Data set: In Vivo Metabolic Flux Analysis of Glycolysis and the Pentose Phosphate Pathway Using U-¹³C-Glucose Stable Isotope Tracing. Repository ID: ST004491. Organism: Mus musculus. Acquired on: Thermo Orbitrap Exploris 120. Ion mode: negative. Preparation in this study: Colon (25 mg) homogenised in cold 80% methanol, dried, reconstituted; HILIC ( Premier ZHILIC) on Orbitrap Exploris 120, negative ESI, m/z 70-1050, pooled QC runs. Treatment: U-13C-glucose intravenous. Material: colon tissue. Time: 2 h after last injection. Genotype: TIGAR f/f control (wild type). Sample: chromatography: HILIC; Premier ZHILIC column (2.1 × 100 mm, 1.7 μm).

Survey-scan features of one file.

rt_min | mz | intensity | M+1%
5.51 | 304.9790 | 2.8e5 | -
5.51 | 262.8187 | 2.5e5 | -
5.51 | 240.8707 | 8.1e5 | -
5.51 | 217.0030 | 4.9e5 | -
5.52 | 192.9114 | 4.6e5 | -
5.52 | 338.7953 | 3.8e5 | -
5.52 | 195.9058 | 1.4e6 | 12
5.52 | 99.9257 | 4.1e5 | -
5.53 | 237.8712 | 5.4e5 | -
5.53 | 101.0244 | 4.7e5 | -
5.53 | 323.1460 | 3.0e5 | -
5.53 | 99.9256 | 3.9e5 | -
5.54 | 199.8510 | 1.1e6 | -
5.54 | 145.0142 | 8.8e5 | -
5.54 | 200.9497 | 1.8e6 | 17
5.54 | 101.0244 | 1.6e6 | -
5.54 | 100.9336 | 9.3e5 | -
5.54 | 156.9599 | 5.4e5 | 17
5.54 | 197.8945 | 5.2e5 | -
5.54 | 226.9290 | 4.0e5 | -
5.54 | 244.9396 | 3.6e5 | 19
5.54 | 102.0278 | 3.6e5 | -
5.54 | 200.8512 | 2.9e5 | -
5.55 | 168.9893 | 5.3e5 | -
5.55 | 422.9538 | 4.1e5 | -
5.55 | 210.9105 | 2.6e5 | -
5.55 | 558.0644 | 2.4e6 | 25
5.55 | 174.0163 | 2.3e6 | -
5.55 | 348.9089 | 2.2e6 | 17
5.55 | 99.0087 | 1.1e6 | -
5.55 | 191.0197 | 9.5e5 | -
5.55 | 96.9695 | 8.0e5 | -
5.55 | 287.9451 | 5.9e5 | 12
5.55 | 258.0385 | 5.5e5 | -
5.55 | 391.0326 | 5.2e5 | -
5.55 | 111.0200 | 3.6e5 | -
5.56 | 197.8950 | 2.1e6 | -
5.56 | 234.9105 | 2.0e6 | 9
5.56 | 370.8568 | 1.7e6 | 21
5.56 | 194.9004 | 9.4e5 | -
5.56 | 322.8358 | 8.5e5 | 23
5.56 | 705.9996 | 7.0e5 | 59
5.56 | 134.0472 | 4.4e5 | -
5.56 | 252.9211 | 4.3e5 | -
5.56 | 302.5336 | 3.4e5 | -
5.56 | 222.9105 | 3.4e5 | -
5.56 | 334.8359 | 3.1e5 | -
5.56 | 373.8670 | 3.0e5 | -
5.56 | 246.8197 | 2.8e5 | -
5.56 | 286.9473 | 2.6e5 | -
5.56 | 611.0909 | 2.5e6 | -
5.56 | 346.0301 | 1.4e6 | -
5.56 | 179.8921 | 1.4e6 | -
5.56 | 112.0517 | 1.2e6 | -
5.56 | 352.8463 | 7.7e5 | 21
5.56 | 262.8147 | 5.8e5 | -
5.56 | 198.8932 | 5.2e5 | -
5.56 | 351.9191 | 4.0e5 | -
5.56 | 709.0092 | 3.7e5 | 50
5.56 | 235.9106 | 2.5e5 | -
5.57 | 202.0788 | 1.9e6 | 15
5.57 | 180.8999 | 1.8e6 | -
5.57 | 203.0866 | 1.0e6 | -
5.57 | 401.0255 | 8.8e5 | 18
5.57 | 211.0013 | 7.2e5 | -
5.57 | 201.0710 | 7.2e5 | 19
5.57 | 179.8844 | 6.1e5 | -
5.57 | 237.9205 | 3.9e5 | -
5.57 | 100.0121 | 3.9e5 | -
5.57 | 96.9696 | 2.1e6 | -
5.57 | 74.0328 | 1.9e6 | -
5.57 | 99.0088 | 1.9e6 | -
5.57 | 75.0362 | 6.9e5 | -
5.57 | 164.9050 | 4.4e5 | -
5.57 | 217.9447 | 4.3e5 | -
5.57 | 198.9340 | 4.2e5 | -
5.57 | 176.8898 | 3.4e5 | -
5.58 | 119.0261 | 2.0e6 | -
5.58 | 519.0536 | 1.4e6 | 35
5.58 | 191.0197 | 1.3e6 | 17
5.58 | 192.8999 | 1.0e6 | -
5.58 | 194.9005 | 7.8e5 | -
5.58 | 522.0636 | 4.0e5 | 42
5.58 | 179.8921 | 2.4e6 | -
5.58 | 341.0043 | 8.5e5 | 22
5.58 | 577.0588 | 3.5e5 | -
5.58 | 168.9909 | 1.6e6 | 11
5.58 | 269.9160 | 1.4e6 | -
5.58 | 89.0244 | 1.3e6 | -
5.58 | 352.0565 | 8.0e5 | 22
5.58 | 351.0532 | 6.0e5 | -
5.58 | 111.0088 | 4.2e5 | -
5.58 | 232.8949 | 4.2e5 | -
5.58 | 344.0144 | 3.7e5 | -
5.59 | 191.0197 | 1.3e6 | -
5.59 | 695.0868 | 1.3e6 | 43
5.59 | 350.0499 | 9.4e5 | -
5.59 | 272.9262 | 6.7e5 | -
5.59 | 197.9027 | 6.2e5 | -
5.59 | 172.0008 | 6.2e5 | -
